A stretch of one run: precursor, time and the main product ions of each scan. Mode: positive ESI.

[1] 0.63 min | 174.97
Vs over 50% | 174.98 / 156.96 / 138.95 / 120.95
S 20 to 50% | 158.97 / 157.97 / 134.47 / 133.98 / 127.94 / 124.98 / 122.95 / 120.74 / 116.94 / 98.96 / 87.52 / 54.43
M 5 to 20% | 161.44 / 158.97 / 140.96 / 139.96 / 126.00 / 125.64 / 79.69 / 64.81
W up to 5% | 75.40

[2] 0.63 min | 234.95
Vs over 50% | 234.95 / 216.95 / 198.93
S 20 to 50% | 230.93 / 218.94 / 217.98 / 216.94 / 213.94 / 208.93 / 207.89 / 203.92 / 200.95 / 199.93 / 187.46 / 184.97 / 181.92 / 180.94 / 180.92 / 178.93 / 167.02 / 151.93 / 148.98 / 141.45 / 139.95 / 111.31 / 110.07 / 102.09 / 48.81

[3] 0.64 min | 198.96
Vs over 50% | 176.98 / 174.97 / 156.96 / 116.93
S 20 to 50% | 193.98 / 188.99 / 180.95 / 175.97 / 159.00 / 158.97 / 157.97 / 156.91 / 152.95 / 147.36 / 140.96 / 138.99 / 135.94 / 127.71 / 122.95 / 120.96 / 106.99 / 84.62 / 80.12 / 71.66
M 5 to 20% | 195.00 / 138.95 / 118.24 / 96.94

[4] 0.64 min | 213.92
Vs over 50% | 133.98
S 20 to 50% | 202.93 / 197.99 / 174.98 / 172.96 / 165.90 / 164.29 / 163.96 / 155.92 / 154.95 / 144.09 / 143.98 / 136.95 / 134.94 / 134.48 / 116.46 / 106.98 / 106.96 / 98.45 / 62.46
M 5 to 20% | 155.77 / 142.98 / 127.01 / 115.97 / 104.96 / 81.18 / 59.10 / 48.12

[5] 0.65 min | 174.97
Vs over 50% | 174.97 / 156.97 / 138.95
S 20 to 50% | 158.97 / 158.96 / 157.96 / 140.94 / 135.58 / 134.95 / 134.48 / 132.00 / 110.16 / 106.98 / 105.61 / 104.95 / 101.59 / 92.26 / 88.95 / 70.26
M 5 to 20% | 166.96 / 157.11 / 142.44 / 120.94 / 118.77 / 117.93 / 116.92

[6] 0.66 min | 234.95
Vs over 50% | 234.95 / 232.94 / 218.93 / 216.94 / 198.93
S 20 to 50% | 232.44 / 217.95 / 216.87 / 200.91 / 199.94 / 199.92 / 192.94 / 191.95 / 180.92 / 178.93 / 176.88 / 168.98 / 168.91 / 164.40 / 163.97 / 160.91 / 138.99 / 136.43 / 134.96 / 134.94 / 125.03 / 108.97 / 67.36

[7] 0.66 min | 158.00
Vs over 50% | 135.94 / 134.94 / 133.98 / 124.97 / 115.96 / 106.96 / 97.96
S 20 to 50% | 152.97 / 152.95 / 148.96 / 142.99 / 142.96 / 138.94 / 129.04 / 128.94 / 125.01 / 116.93 / 116.87 / 116.47 / 98.96 / 89.46 / 88.95 / 68.94 / 55.30
M 5 to 20% | 143.22 / 134.75 / 125.20 / 90.49

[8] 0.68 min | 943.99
Vs over 50% | 944.01 / 944.00
S 20 to 50% | 944.10 / 878.56 / 845.12 / 796.48 / 650.72 / 641.53
M 5 to 20% | 933.95 / 903.04 / 673.42 / 285.05

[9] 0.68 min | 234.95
Vs over 50% | 234.95 / 223.44 / 216.94 / 212.93 / 200.92 / 198.93 / 190.92 / 187.44 / 182.94 / 182.91 / 178.92 / 168.92 / 166.94 / 166.07 / 165.90 / 122.78 / 48.70
S 20 to 50% | 218.94 / 214.94 / 207.95 / 204.95 / 199.93 / 183.91 / 179.93 / 178.60 / 177.90 / 174.98 / 120.96

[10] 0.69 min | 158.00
Vs over 50% | 133.98 / 124.98 / 116.93
S 20 to 50% | 152.96 / 138.96 / 135.49 / 134.98 / 134.95 / 134.48 / 133.94 / 131.98 / 126.97 / 125.97 / 125.00 / 115.97 / 112.75 / 111.96 / 110.98 / 106.96 / 102.96 / 102.92 / 97.97 / 94.25 / 93.08 / 89.45 / 88.95 / 85.37 / 57.11

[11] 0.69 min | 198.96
Vs over 50% | 138.95
S 20 to 50% | 194.91 / 175.02 / 174.97 / 160.94 / 158.97 / 157.96 / 156.96 / 152.95 / 140.96 / 139.96 / 92.49 / 85.48
M 5 to 20% | 186.94 / 177.17 / 174.67 / 173.95 / 158.25 / 141.95 / 140.94 / 135.95 / 134.94 / 122.95 / 120.95 / 116.93 / 115.26 / 97.98 / 74.40

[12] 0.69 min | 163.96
Vs over 50% | 133.98 / 115.97 / 106.96
S 20 to 50% | 153.02 / 142.99 / 138.96 / 134.97 / 134.94 / 125.98 / 124.97 / 120.99 / 97.96 / 88.95
M 5 to 20% | 163.96 / 143.98 / 142.93 / 136.95 / 127.31 / 116.34 / 107.05 / 106.67

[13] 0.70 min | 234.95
Vs over 50% | 234.95 / 208.92 / 198.93 / 180.92 / 138.97
S 20 to 50% | 230.93 / 216.93 / 214.95 / 212.94 / 210.44 / 199.93 / 196.93 / 185.91 / 182.94 / 182.91 / 179.92 / 173.94 / 173.92 / 168.93 / 165.42 / 165.11 / 158.93 / 137.87 / 134.94 / 133.91 / 124.98 / 110.98 / 89.01

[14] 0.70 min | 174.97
Vs over 50% | 156.96 / 138.95 / 134.94 / 133.98 / 120.95
S 20 to 50% | 174.97 / 163.96 / 158.97 / 157.96 / 154.96 / 142.98 / 137.97 / 127.94 / 124.97 / 122.95 / 121.95 / 105.70 / 104.96 / 103.32 / 102.57 / 84.88 / 77.04 / 74.52 / 72.33 / 66.67 / 62.56 / 61.16 / 50.88

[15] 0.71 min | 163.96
Vs over 50% | 142.99 / 133.98 / 125.98
S 20 to 50% | 163.96 / 159.98 / 152.96 / 135.48 / 134.50 / 134.47 / 124.97 / 122.95 / 118.93 / 116.97 / 116.93 / 115.97 / 107.46 / 106.96 / 97.96 / 90.95 / 88.95
M 5 to 20% | 122.36 / 120.95 / 116.47 / 109.12

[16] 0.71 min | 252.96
Vs over 50% | 234.95 / 198.93
S 20 to 50% | 216.94 / 200.92 / 180.92
M 5 to 20% | 252.95 / 240.94 / 236.97 / 236.94 / 235.95 / 234.51 / 209.93 / 201.92 / 191.92 / 187.66 / 185.93 / 181.46 / 178.92 / 158.94 / 156.96 / 156.86 / 140.04 / 136.28 / 134.94 / 107.81 / 105.99 / 81.49 / 58.08

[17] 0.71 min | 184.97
Vs over 50% | 174.98 / 124.97 / 115.97 / 97.96
S 20 to 50% | 174.47 / 170.95 / 163.96 / 158.97 / 156.96 / 154.95 / 151.54 / 144.79 / 142.98 / 140.98 / 138.95 / 135.98 / 133.98 / 126.97 / 122.95 / 120.97 / 118.78 / 116.98 / 111.85 / 106.96 / 105.89 / 98.96 / 88.95 / 62.76

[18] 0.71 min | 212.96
Vs over 50% | 154.96 / 133.98 / 124.98
S 20 to 50% | 213.35 / 212.92 / 203.94 / 194.91 / 180.00 / 174.96 / 152.95 / 144.98 / 143.98 / 142.99 / 138.97 / 136.95 / 135.98 / 134.94 / 120.97 / 115.97 / 106.96 / 104.96 / 98.96 / 97.96 / 89.32 / 89.28 / 89.18 / 88.96 / 47.58

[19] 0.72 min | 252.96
Vs over 50% | 234.95 / 198.93
S 20 to 50% | 252.95 / 236.95 / 216.94 / 208.92
M 5 to 20% | 241.48 / 240.93 / 237.00 / 235.95 / 232.93 / 230.91 / 215.91 / 211.91 / 199.92 / 199.43 / 194.96 / 186.91 / 180.91 / 178.92 / 165.90 / 145.92 / 137.94 / 129.32 / 120.95 / 82.12 / 51.91 / 46.25

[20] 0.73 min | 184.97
Vs over 50% | 142.98 / 134.98 / 133.98 / 120.96 / 115.97 / 106.97
S 20 to 50% | 176.90 / 163.96 / 156.96 / 154.96 / 145.95 / 138.96 / 135.97 / 134.95 / 134.48 / 124.97 / 122.95 / 121.96 / 118.94 / 117.93 / 116.93 / 116.47 / 107.96 / 99.70 / 97.97 / 97.96 / 72.40 / 67.16

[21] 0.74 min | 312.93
Vs over 50% | 294.92 / 294.79 / 290.91 / 277.91 / 260.89 / 258.90
S 20 to 50% | 312.94 / 297.86 / 296.92 / 296.90 / 295.05 / 276.94 / 276.91 / 269.93 / 268.42 / 263.86 / 261.91 / 259.86 / 247.91 / 230.91 / 203.00 / 200.00 / 177.25 / 170.50 / 134.98 / 109.11 / 69.37 / 62.59

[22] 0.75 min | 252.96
Vs over 50% | 234.95 / 216.94 / 198.93
S 20 to 50% | 252.96 / 236.95 / 217.94 / 180.92
M 5 to 20% | 235.95 / 222.94 / 217.98 / 216.98 / 216.65 / 213.45 / 208.92 / 203.91 / 199.92 / 178.92 / 156.97 / 148.04 / 143.40 / 140.07 / 123.07 / 122.04 / 120.95 / 78.55 / 68.07 / 66.60 / 54.67

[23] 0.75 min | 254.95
Vs over 50% | 234.95
S 20 to 50% | 252.95 / 236.95 / 216.94 / 208.93 / 198.96 / 198.93 / 180.92
M 5 to 20% | 253.00 / 244.90 / 221.93 / 217.94 / 216.98 / 202.97 / 199.93 / 195.41 / 181.95 / 171.97 / 168.98 / 167.91 / 165.90 / 139.97 / 134.07 / 132.91 / 102.05 / 99.49 / 59.72 / 56.66

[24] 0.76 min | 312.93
Vs over 50% | 294.92
S 20 to 50% | 313.23 / 312.92 / 298.40 / 297.91 / 296.91 / 291.40 / 286.90 / 283.89 / 277.91 / 276.91 / 269.92 / 266.99 / 261.92 / 260.94 / 260.88 / 258.90 / 248.94 / 247.08 / 229.42 / 227.87 / 215.88 / 198.14 / 198.02 / 155.71 / 141.63 / 131.58 / 101.55

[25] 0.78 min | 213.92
Vs over 50% | 142.98 / 133.98 / 124.97 / 115.97
S 20 to 50% | 209.96 / 200.95 / 198.91 / 185.44 / 174.47 / 172.96 / 161.90 / 152.96 / 143.48 / 138.96 / 134.48 / 133.94 / 132.96 / 126.98 / 119.44 / 117.97 / 117.93 / 116.93 / 107.96 / 106.96 / 104.97 / 97.96 / 88.97 / 63.81

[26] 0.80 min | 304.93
Vs over 50% | 263.91 / 245.90 / 227.88
S 20 to 50% | 281.92 / 270.03 / 269.91 / 268.91 / 265.91 / 263.94 / 260.95 / 260.91 / 243.90 / 234.96 / 231.93 / 230.95 / 229.42 / 227.90 / 224.96 / 224.88 / 221.88 / 215.10 / 206.89 / 195.90 / 185.93 / 172.93 / 169.05 / 154.73 / 114.33

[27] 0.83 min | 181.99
Vs over 50% | 142.98 / 133.98 / 124.97
S 20 to 50% | 174.99 / 174.97 / 172.97 / 159.27 / 156.96 / 154.95 / 154.92 / 138.96 / 138.93 / 134.94 / 134.46 / 134.04 / 127.94 / 125.48 / 120.95 / 116.94 / 115.97 / 115.05 / 106.97 / 100.93 / 97.97 / 89.45 / 86.52 / 75.35
M 5 to 20% | 157.02

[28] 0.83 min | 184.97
Vs over 50% | 133.98 / 124.98 / 115.97
S 20 to 50% | 176.97 / 174.98 / 157.97 / 156.97 / 152.96 / 145.09 / 142.98 / 138.95 / 134.48 / 128.43 / 118.93 / 116.47 / 113.97 / 107.47 / 106.96 / 98.46 / 88.96 / 67.47
M 5 to 20% | 163.97 / 155.98 / 134.94 / 107.97 / 102.18 / 98.00 / 97.96

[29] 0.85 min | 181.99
Vs over 50% | 133.98 / 115.97
S 20 to 50% | 174.96 / 172.97 / 169.10 / 164.96 / 158.96 / 152.96 / 146.99 / 146.94 / 145.93 / 143.99 / 142.99 / 141.96 / 134.98 / 134.94 / 124.99 / 124.97 / 118.94 / 116.93 / 112.96 / 107.47 / 106.97 / 106.57 / 104.96 / 97.96 / 90.07 / 88.95

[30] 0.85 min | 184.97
Vs over 50% | 133.98 / 106.96
S 20 to 50% | 174.98 / 172.97 / 170.96 / 163.97 / 156.97 / 153.95 / 152.96 / 142.99 / 138.38 / 133.72 / 130.99 / 129.09 / 126.48 / 125.97 / 125.47 / 124.97 / 120.96 / 119.95 / 117.97 / 115.96 / 110.13 / 106.61 / 100.59 / 97.96 / 88.95 / 56.97

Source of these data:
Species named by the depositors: Actinomyces
Mass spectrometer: maXis
Study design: Fractions of extracts from 39 marine-derived actinomycete bacterial strains were analysed by LC-MS for natural product discovery. Solvent blanks are interspersed between samples. No experimental comparison is designed.
Data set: ICBG Stuffs Upload
MassIVE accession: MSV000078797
